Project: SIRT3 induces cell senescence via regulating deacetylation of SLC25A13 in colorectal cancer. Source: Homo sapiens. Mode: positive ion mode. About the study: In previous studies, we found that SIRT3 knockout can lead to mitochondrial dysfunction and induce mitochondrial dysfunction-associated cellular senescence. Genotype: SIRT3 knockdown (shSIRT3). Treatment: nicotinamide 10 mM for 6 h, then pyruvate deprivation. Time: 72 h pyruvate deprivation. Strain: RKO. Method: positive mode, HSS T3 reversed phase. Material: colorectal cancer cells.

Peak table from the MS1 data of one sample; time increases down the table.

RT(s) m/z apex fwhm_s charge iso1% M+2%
491 174.0754 4.1e5 6 - - -
491 154.0855 4.1e5 74 - - -
491 201.0320 4.0e5 4 - - -
492 505.2482 1.4e6 5 1 21 -
492 179.0365 1.2e6 5 - - -
492 342.8734 6.0e5 5 - - -
492 211.1068 6.0e5 3 - - -
492 276.1330 4.6e5 7 - - -
492 266.0901 4.0e5 5 - - -
492 305.1826 3.9e5 5 - - -
492 313.1378 3.7e5 4 - - -
492 221.1526 3.1e5 33 - - -
493 335.1043 5.0e6 5 1 17 -
493 350.2050 4.8e6 4 2 35 -
493 236.6177 3.6e6 5 - - -
493 275.1410 2.0e6 4 1 18 -
493 472.2281 1.5e6 5 - - -
493 699.4027 1.2e6 4 - - -
493 404.1102 1.1e6 6 - - -
493 161.1066 1.1e6 3 - - -
493 328.2213 8.5e5 5 - - -
493 263.1413 7.3e5 8 - - -
493 433.2455 6.2e5 6 - - -
493 197.1276 5.8e5 5 - - -
493 150.1271 5.7e5 11 - - -
493 317.1945 5.6e5 7 - - -
493 360.2110 5.2e5 5 - - -
493 339.1534 4.6e5 8 - - -
493 338.1327 4.5e5 8 - - -
493 180.1011 3.3e5 7 - - -
493 288.1904 3.3e5 5 - - -
494 289.1202 1.8e6 6 1 14 -
494 320.1589 1.2e6 5 - - -
494 309.1429 1.2e6 6 1 19 -
494 265.1533 1.0e6 6 - - -
494 279.0454 9.5e5 6 - - -
494 277.0839 5.7e5 4 - - -
494 111.0439 5.3e5 83 - - -
494 416.1101 5.3e5 4 - - -
494 115.0751 4.0e5 40 - - -
